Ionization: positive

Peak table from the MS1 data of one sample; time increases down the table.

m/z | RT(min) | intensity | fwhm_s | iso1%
605.251 | 8.01 | 3.3e1 | 4 | -
565.258 | 8.01 | 3.3e1 | 6 | -
299.224 | 8.02 | 6.2e1 | 5 | -
159.962 | 8.02 | 1.7e1 | 2 | -
130.970 | 8.04 | 6.0e1 | 28 | -
115.972 | 8.05 | 2.2e1 | 10 | -
102.017 | 8.06 | 1.4e1 | 3 | -
158.006 | 8.07 | 3.7e1 | 15 | -
110.023 | 8.08 | 2.4e1 | 13 | -
111.992 | 8.08 | 1.9e1 | 6 | -
128.955 | 8.09 | 5.5e1 | 55 | -
141.962 | 8.09 | 4.1e1 | 6 | -
158.002 | 8.10 | 3.1e1 | 8 | -
143.960 | 8.10 | 1.6e1 | 12 | -
113.968 | 8.12 | 6.6e1 | 119 | -
111.984 | 8.13 | 1.6e1 | 4 | -
112.018 | 8.13 | 4.2e1 | 12 | -
141.965 | 8.14 | 4.4e1 | 3 | -
149.028 | 8.16 | 2.9e1 | 6 | -
139.990 | 8.18 | 1.7e1 | 6 | -
128.952 | 8.23 | 4.8e1 | 7 | -
112.021 | 8.24 | 4.1e1 | 4 | -
169.978 | 8.24 | 2.2e1 | 12 | -
115.975 | 8.24 | 1.8e1 | 4 | -
100.513 | 8.30 | 1.9e1 | 12 | -
115.969 | 8.30 | 2.2e1 | 18 | -
228.193 | 8.32 | 6.2e1 | 9 | -
184.975 | 8.32 | 1.5e1 | 3 | -
111.522 | 8.32 | 1.4e1 | 6 | -
139.988 | 8.34 | 2.2e1 | 9 | -
111.988 | 8.35 | 3.2e1 | 7 | -
130.971 | 8.36 | 5.2e1 | 9 | -
130.013 | 8.36 | 1.8e1 | 9 | -
169.983 | 8.36 | 1.4e1 | 4 | -
110.022 | 8.38 | 2.5e1 | 7 | -
547.262 | 8.42 | 1.5e1 | 6 | -
169.978 | 8.43 | 1.6e1 | 6 | -
241.870 | 8.43 | 1.4e1 | 5 | -
154.996 | 8.46 | 1.7e1 | 4 | -
130.011 | 8.53 | 2.3e1 | 3 | -
